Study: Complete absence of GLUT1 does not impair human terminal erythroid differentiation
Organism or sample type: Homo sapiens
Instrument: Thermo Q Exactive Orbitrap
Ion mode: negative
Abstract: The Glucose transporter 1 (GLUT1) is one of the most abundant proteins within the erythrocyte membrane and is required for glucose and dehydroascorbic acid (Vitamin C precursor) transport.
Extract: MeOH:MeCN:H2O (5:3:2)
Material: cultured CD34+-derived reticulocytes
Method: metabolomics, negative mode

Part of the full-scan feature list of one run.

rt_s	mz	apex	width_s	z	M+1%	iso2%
125	150.8882	2.0e5	1	-	-	-
125	313.1573	1.9e5	2	1	28	36
125	311.1679	1.9e5	1	1	11	-
125	217.8531	1.7e5	1	-	-	-
125	265.1477	1.7e5	2	-	-	-
125	365.1637	1.4e5	20	1	32	-
125	205.1586	1.4e5	2	1	13	-
125	114.9325	1.4e5	6	-	-	-
125	577.3503	9.7e4	2	1	35	-
125	100.9319	9.1e4	1	-	-	-
125	339.1990	8.2e4	2	-	-	-
125	214.8587	8.0e4	1	-	-	-
125	118.8982	7.8e4	2	-	-	-
125	841.5023	7.6e4	1	-	-	-
125	118.9254	7.4e4	3	-	-	-
125	231.1745	7.3e4	2	-	-	-
125	297.1530	7.0e4	2	-	-	-
125	751.5742	6.9e4	1	-	-	-
125	661.3621	6.8e4	2	-	-	-
125	375.1116	6.4e4	1	-	-	-
125	218.8513	6.2e4	1	-	-	-
125	217.1590	6.0e4	1	-	-	-
126	275.1650	3.1e5	2	1	14	-
126	325.1841	1.5e5	2	1	28	-
126	817.5024	1.4e5	1	1	66	-
126	419.1509	1.0e5	3	1	23	53
126	607.4760	7.8e4	2	1	33	-
126	225.1489	1.0e5	3	-	-	-
126	430.2148	9.2e4	1	-	-	-
127	313.0782	1.6e7	2	1	21	14
127	91.0204	6.2e6	2	1	2	4
127	92.0200	2.9e5	2	1	9	-
127	359.0837	1.0e5	2	1	22	16
127	263.1650	6.4e4	1	-	-	-
128	297.0467	3.5e6	2	-	-	-
128	298.0457	6.5e5	2	1	8	10
128	299.0435	4.6e5	2	-	-	-
128	349.0548	1.3e5	2	1	19	50
128	317.0712	1.0e5	2	-	-	-
128	74.9891	2.2e5	2	-	-	-
128	793.5024	6.6e4	2	1	49	-
128	150.8882	1.5e5	2	-	-	-
128	391.2870	6.5e4	4	1	33	-
129	375.1662	9.3e4	2	1	18	-
129	329.1607	8.1e4	2	-	-	-
129	819.5180	6.1e4	4	1	50	-
129	171.1379	4.6e5	2	1	11	-
129	241.0384	6.1e4	2	-	-	-
130	271.2276	1.7e5	2	1	19	-
130	295.2274	1.2e5	3	1	21	-
130	564.3437	1.0e5	3	1	35	-
130	89.0228	9.8e4	5	-	-	-
131	500.2780	1.2e5	4	1	29	5
131	269.2120	1.8e5	4	1	18	-
131	221.1540	6.1e4	2	-	-	-
132	599.3585	2.7e5	2	1	39	-
132	273.1346	6.5e4	2	-	-	-
133	411.1693	1.4e5	18	-	-	-
133	353.1984	6.2e4	17	-	-	-
133	132.8987	1.3e5	6	-	-	-
133	795.5176	7.8e4	5	1	53	-
133	233.1540	6.0e5	2	1	15	-
133	134.0457	7.3e4	6	-	-	-
134	89.0228	1.5e5	4	-	-	-
134	185.1536	1.4e5	2	1	18	-
134	297.2431	1.3e5	3	1	16	-
134	99.9241	6.0e4	7	-	-	-
134	165.0395	9.2e7	1	1	4	7
134	149.0081	1.4e7	1	1	3	6
134	166.0391	9.3e6	1	1	6	3
134	150.0077	1.3e6	1	1	4	3
134	74.9890	6.6e5	1	-	-	-
134	91.0203	5.3e5	2	-	-	-
134	387.0968	4.8e5	1	1	25	20
134	423.0736	3.7e5	1	1	36	49
134	433.1021	3.1e5	1	1	31	17
134	211.0454	1.7e5	1	-	-	-
134	225.0613	1.7e5	1	-	-	-
134	112.9840	1.1e5	6	-	-	-
134	169.0335	1.1e5	1	-	-	-
134	73.0098	1.1e5	1	-	-	-
134	118.9253	9.8e4	5	-	-	-
134	118.9609	7.3e4	1	-	-	-
135	539.3376	6.9e4	1	-	-	-
135	453.2706	7.2e5	26	1	28	6
135	115.9192	9.9e4	9	-	-	-
135	389.2739	7.2e4	16	-	-	-
135	883.5336	6.2e4	6	1	55	-
136	351.2025	9.5e5	15	1	19	2
136	443.2417	2.6e5	34	-	-	-
136	365.2181	2.4e5	14	-	-	-
136	470.2605	1.5e5	18	1	25	-
136	445.2383	1.1e5	18	-	-	-
136	118.9254	1.0e5	6	-	-	-
136	341.1736	8.4e4	18	-	-	-
136	507.1900	7.7e4	11	1	37	-
137	205.1589	1.4e6	2	1	14	-
137	305.1971	7.9e5	16	1	13	7
137	495.1823	1.3e5	2	1	32	35
137	441.1950	1.0e5	2	1	43	16
137	522.2010	7.6e4	2	1	39	-
137	771.5179	6.1e4	4	1	45	-
137	250.1444	1.9e5	2	1	16	-
138	395.2436	8.1e4	3	1	24	-
139	199.1694	6.5e5	2	1	11	-
139	299.2588	9.6e4	3	1	24	-
139	539.3376	8.6e4	2	1	35	-
139	529.4653	7.3e4	2	1	30	-
139	297.2432	1.2e5	4	1	17	-
142	299.2013	1.1e5	2	-	-	-
142	118.9253	1.3e5	3	-	-	-
143	389.3089	2.3e6	65	1	23	3
143	429.2128	4.9e5	4	1	30	4
143	407.2650	2.4e5	25	1	25	-
143	467.2860	1.9e5	23	-	-	-
143	89.0228	1.5e5	6	-	-	-
143	449.2940	1.4e5	27	-	-	-
143	377.2900	1.4e5	56	-	-	-
143	83.0234	9.8e4	27	-	-	-
143	561.1584	9.5e4	2	1	47	-
143	239.0590	1.5e7	2	1	1	10
143	223.0276	9.9e6	2	1	3	10
143	165.0396	7.3e6	2	1	4	7
143	240.0579	2.0e6	2	1	10	6
143	224.0272	1.4e6	2	1	8	6
143	149.0082	1.3e6	2	1	4	6
143	166.0392	7.2e5	2	1	6	4
143	497.0923	4.1e5	2	1	41	51
143	507.1208	2.5e5	2	1	50	29
143	150.0078	1.2e5	2	-	-	-
144	91.0206	2.3e5	2	-	-	-
144	74.9892	1.2e5	2	-	-	-
144	213.1852	7.9e4	5	1	16	-
144	375.2932	5.2e6	59	-	-	-
144	377.2992	1.3e5	36	-	-	-
144	742.5389	1.0e5	25	-	-	-
144	797.5330	6.5e4	5	1	59	17
144	403.3245	6.5e4	33	-	-	-
144	885.5493	1.6e6	3	1	55	16
144	521.3908	7.3e4	25	-	-	-
145	655.4212	1.6e6	2	1	44	11
145	701.4268	1.0e5	2	1	41	-
146	691.3980	3.5e5	2	1	47	30
146	718.4169	1.6e5	2	1	54	12
147	171.1015	1.4e5	2	1	11	-
147	327.2326	7.5e4	2	1	26	-
148	347.2590	8.0e4	2	1	21	-
148	577.3561	9.4e4	2	1	39	-
149	559.3452	1.1e5	2	1	36	-
149	613.3327	7.1e4	2	1	26	31
149	157.0857	6.1e4	2	-	-	-
149	376.2964	1.2e6	56	-	-	-
149	89.0228	1.5e5	6	-	-	-
149	99.9241	1.1e5	30	-	-	-
149	121.0280	8.1e4	61	1	10	-
150	444.2443	6.8e4	10	-	-	-
151	371.2912	8.2e4	2	1	20	-
152	716.5233	6.4e4	26	-	-	-
153	303.2326	6.8e5	2	1	21	3
154	227.2010	9.8e5	2	1	15	-
154	557.4966	1.0e5	2	1	45	-
154	430.2149	1.0e5	3	-	-	-
157	507.3473	1.8e5	2	1	35	-
157	253.2169	3.1e5	4	1	16	-
157	887.5649	2.6e5	7	1	49	15
158	91.0204	3.3e5	2	-	-	-
158	239.0591	2.3e6	2	1	2	10
158	223.0276	1.3e6	2	1	3	10
158	313.0782	7.8e5	2	-	-	-
158	240.0579	3.2e5	2	1	9	7
158	224.0271	2.0e5	2	1	8	8
158	314.0773	1.6e5	2	-	-	-
158	581.1398	1.3e5	2	1	49	35
158	297.0467	1.2e5	2	-	-	-
158	571.1109	1.2e5	2	1	45	54
158	315.0748	1.1e5	2	1	14	-
159	279.2325	1.2e6	2	1	20	2
160	788.5445	4.0e5	20	1	46	-
160	241.2168	2.4e5	2	-	-	-
160	804.5756	1.2e5	33	1	58	18
163	241.2167	3.9e5	2	1	17	-
163	305.2483	1.5e5	2	1	23	-
168	305.2483	1.1e5	2	1	26	-
168	99.9241	9.3e4	5	-	-	-
168	331.2640	1.2e5	2	1	30	-
169	267.2326	6.7e4	6	1	18	-
172	429.2128	3.4e5	3	1	26	-
172	747.5178	9.5e4	4	1	52	10
172	684.9566	6.8e4	9	-	-	-
172	699.9789	6.6e4	10	-	-	-
174	684.4550	6.9e4	13	-	-	-
174	711.4774	2.3e5	7	-	-	-
174	698.4697	2.0e5	13	2	69	-
174	685.9643	1.5e5	7	1	21	-
174	710.4704	1.3e5	13	-	-	-
174	697.4622	1.2e5	7	-	-	-
174	773.5334	1.0e5	5	1	50	-
175	585.5279	6.8e5	3	1	43	10
175	729.6255	6.7e4	3	1	49	20
175	255.2324	1.1e7	2	1	17	2
175	134.8931	5.8e6	6	-	-	-
175	136.8902	1.9e6	6	-	-	-
175	135.8933	6.5e5	6	1	4	34
175	429.2128	3.4e5	4	1	31	-
175	132.8987	3.0e5	6	-	-	-
175	355.1580	1.1e5	2	1	16	-
177	160.9340	1.8e5	69	-	-	-
178	281.2481	1.7e6	2	1	18	2
178	611.5434	8.0e4	2	1	49	-
179	115.9192	1.6e5	52	-	-	-
180	132.8664	6.7e4	13	-	-	-
182	427.2334	1.1e5	2	1	31	-
182	381.2284	9.6e4	2	1	19	-
182	417.2049	7.0e4	2	1	29	34
185	269.2482	2.2e5	3	1	19	-
189	333.2796	8.0e4	2	1	23	-
189	269.2482	3.2e5	2	1	20	-
193	158.9378	1.4e6	49	-	-	-
193	367.2611	1.8e5	48	1	21	-
193	112.9840	1.6e5	58	-	-	-
193	366.2677	1.1e5	46	-	-	-
197	365.2643	5.1e5	48	-	-	-
197	99.9241	1.9e5	30	-	-	-
203	216.8530	5.2e5	64	-	-	-
203	214.8585	6.0e4	51	-	-	-
204	99.9241	1.8e5	18	-	-	-
204	115.9191	1.4e5	20	-	-	-
205	161.9123	1.8e5	63	-	-	-
205	217.8531	1.2e5	59	-	-	-
205	311.1683	1.3e5	48	-	-	-
205	156.9433	7.6e4	49	-	-	-
205	339.1995	6.3e4	48	-	-	-
207	613.5590	1.6e5	3	1	52	10
207	283.2637	6.0e6	3	1	20	2
208	159.9379	2.0e5	53	-	-	-
209	265.1475	1.3e5	46	-	-	-
209	325.1839	1.3e5	49	-	-	-
214	117.9271	1.6e6	56	1	6	-
215	951.5750	3.3e5	3	1	59	42
215	915.5985	1.8e5	3	1	72	20
219	509.3610	9.9e5	25	1	33	38
219	341.1735	1.9e5	20	-	-	-
219	429.2127	1.2e5	2	1	28	-
219	343.1703	6.8e4	20	1	21	-
222	533.4056	2.9e5	6	1	39	-
222	365.2181	7.5e4	6	-	-	-
222	116.9269	1.5e7	56	-	-	-
222	519.3898	1.1e6	5	1	36	-
222	677.5491	8.4e5	6	1	51	46
222	114.9325	8.0e5	56	-	-	-
222	724.4853	3.4e5	3	2	68	-
222	710.4703	2.8e5	3	2	95	-
222	305.1970	2.5e5	10	1	14	7
222	701.5936	2.4e5	5	1	50	17
222	351.2024	2.3e5	11	1	22	7
222	473.3844	2.0e5	5	1	35	-
222	723.4775	1.9e5	2	2	81	-
222	99.9241	1.7e5	8	-	-	-
222	684.4549	1.7e5	3	2	111	-
222	443.2416	1.6e5	6	1	24	34
222	579.3567	1.3e5	5	1	41	-
222	671.4455	9.0e4	3	2	83	-
222	587.3384	8.5e4	11	1	46	51
222	128.0086	8.3e4	5	-	-	-
222	641.5721	8.2e4	5	1	61	-
222	87.0071	8.1e4	7	-	-	-
222	533.3511	7.4e4	5	1	43	-
222	705.4804	6.8e4	3	2	89	-
222	692.4716	6.7e4	4	2	93	-
222	285.0828	6.4e4	7	-	-	-
222	277.0508	6.3e4	7	-	-	-
222	687.5779	1.1e6	4	1	51	15
222	711.4774	5.4e5	3	2	72	-
222	698.4696	5.0e5	3	2	71	-
222	160.9342	4.9e5	3	-	-	-
222	685.4622	4.4e5	3	2	82	-
222	697.4624	3.0e5	3	2	86	-
222	581.3719	2.3e5	2	2	53	-
222	700.5281	2.2e5	3	1	51	15
222	794.5459	2.2e5	4	1	45	44
222	750.5447	1.9e5	3	1	57	-
222	237.0909	1.5e5	3	-	-	-
222	275.0541	1.5e5	7	-	-	-
222	742.5389	1.4e5	3	1	56	-
222	704.5684	1.3e5	3	1	53	19
222	768.5560	1.2e5	3	1	37	24
222	820.5630	1.1e5	3	-	-	-
222	453.2705	1.1e5	5	1	22	-
222	752.5618	1.1e5	3	1	40	23
222	716.5231	1.0e5	3	1	41	-
222	594.3782	9.8e4	3	2	68	-
222	821.5661	9.7e4	3	1	72	27
222	726.5441	9.4e4	3	1	44	-
222	728.5593	7.6e4	3	1	38	-
222	142.9235	7.3e4	3	-	-	-
223	804.5756	5.2e5	3	1	45	14
223	830.5911	2.0e5	3	1	54	-
223	832.6063	1.3e5	3	1	46	13
223	802.5596	1.1e5	3	1	48	-
223	828.5757	7.8e4	3	1	41	-
223	776.5444	7.0e4	3	1	46	-
223	762.5637	6.5e4	3	1	66	-
223	788.5443	1.7e6	3	1	48	14
223	128.0338	2.4e5	3	-	-	-
223	834.5290	2.1e5	3	1	51	19
223	810.5284	1.7e5	3	1	47	-
223	568.3617	1.6e5	3	1	27	-
223	814.5601	1.5e5	3	1	39	-
223	786.5295	8.9e4	3	1	43	-
223	760.5127	8.6e4	3	1	49	-
223	808.5129	8.5e4	2	1	50	-
223	818.5910	8.4e4	4	1	50	-
223	888.4692	8.1e4	2	1	64	-
223	812.5439	7.9e4	3	1	52	-
223	134.8931	7.0e6	4	-	-	-
223	136.8902	2.2e6	4	-	-	-
223	135.8933	7.5e5	4	1	6	34
223	132.8987	3.7e5	4	-	-	-
223	134.0458	1.8e5	7	-	-	-
223	161.9123	1.5e5	5	-	-	-
223	277.1805	1.3e5	8	-	-	-
223	154.9643	1.3e5	2	-	-	-
223	138.8886	7.3e4	4	-	-	-
224	165.0396	3.4e5	9	1	5	6
224	316.8896	1.5e5	5	-	-	-
224	593.1219	1.1e5	7	1	49	-
224	173.0807	1.0e5	3	-	-	-
224	145.0313	1.0e5	6	-	-	-
224	377.0852	8.6e4	2	-	-	-
224	159.0650	7.0e4	3	-	-	-
224	88.0024	6.1e4	5	-	-	-
224	152.9850	6.0e4	2	-	-	-
224	208.9338	1.4e5	2	-	-	-
224	145.0492	9.7e4	3	-	-	-
224	232.9241	8.8e4	2	-	-	-
224	187.0965	8.7e4	3	-	-	-
225	194.9049	1.7e6	12	-	-	-
225	215.0091	4.3e5	6	1	11	-
225	115.9192	3.0e5	4	-	-	-
225	195.9049	2.8e5	2	-	-	-
225	112.9841	2.6e5	2	-	-	-
225	157.1221	2.2e5	7	1	10	-
225	223.0277	2.2e5	8	-	-	-
225	171.0188	2.1e5	6	1	10	-
225	100.9320	1.9e5	3	-	-	-
225	126.9998	1.8e5	3	-	-	-
225	146.9646	1.5e5	2	-	-	-
225	92.9264	1.4e5	3	-	-	-
225	162.0184	1.2e5	6	-	-	-
225	146.0234	1.2e5	5	1	12	-
225	197.0598	1.1e5	9	1	16	-
225	272.8831	1.0e5	2	-	-	-
225	94.9234	1.0e5	3	-	-	-
225	117.0178	1.0e5	4	-	-	-
225	162.9299	1.0e5	2	-	-	-
225	121.0279	1.0e5	16	-	-	-
225	119.9455	9.9e4	2	-	-	-
225	129.0906	8.9e4	6	-	-	-
225	102.9552	8.3e4	2	-	-	-
225	192.9104	7.5e4	12	-	-	-
225	187.0089	7.3e4	2	-	-	-
225	210.9304	7.3e4	2	-	-	-
225	143.1064	7.0e4	7	-	-	-
225	89.0228	6.6e5	7	1	4	9
225	239.0591	2.8e5	10	-	-	-
225	83.0234	2.7e5	18	-	-	-
225	141.0155	1.3e5	3	-	-	-
225	237.9152	1.0e5	4	-	-	-
225	171.1015	8.6e4	7	-	-	-
225	138.9692	6.7e4	3	-	-	-
225	276.8741	9.8e5	2	-	-	-
225	200.8919	6.4e5	2	-	-	-
225	278.8700	3.6e5	2	-	-	-
225	255.2325	3.4e5	10	1	18	-
225	118.9230	3.1e5	2	-	-	-
225	277.8740	2.1e5	2	-	-	-
225	240.9074	2.0e5	3	-	-	-
225	180.9395	1.6e5	2	-	-	-
225	318.8845	1.4e5	2	1	22	74
225	201.8919	1.1e5	2	-	-	-
225	174.9525	9.9e4	3	-	-	-
225	75.0071	8.6e4	4	-	-	-
225	239.9111	8.2e4	4	-	-	-
225	298.8782	7.5e4	2	-	-	-
225	280.8659	7.4e4	2	-	-	-
225	300.8740	6.8e4	2	-	-	-
225	416.8141	6.4e4	2	-	-	-
226	122.9680	2.4e6	2	1	0	3
226	96.9585	9.3e5	2	-	-	-
226	198.8962	3.3e5	4	-	-	-
226	178.9438	2.7e5	3	-	-	-
226	123.9676	1.3e5	2	-	-	-
226	154.9461	9.7e4	8	-	-	-
226	196.8845	8.8e4	3	-	-	-
226	480.3092	7.3e4	4	1	27	-
226	284.9141	6.8e4	2	-	-	-
226	279.8700	6.8e4	2	-	-	-
226	238.9113	4.3e5	3	-	-	-
226	96.9746	1.7e5	3	-	-	-
226	172.9568	1.7e5	12	-	-	-
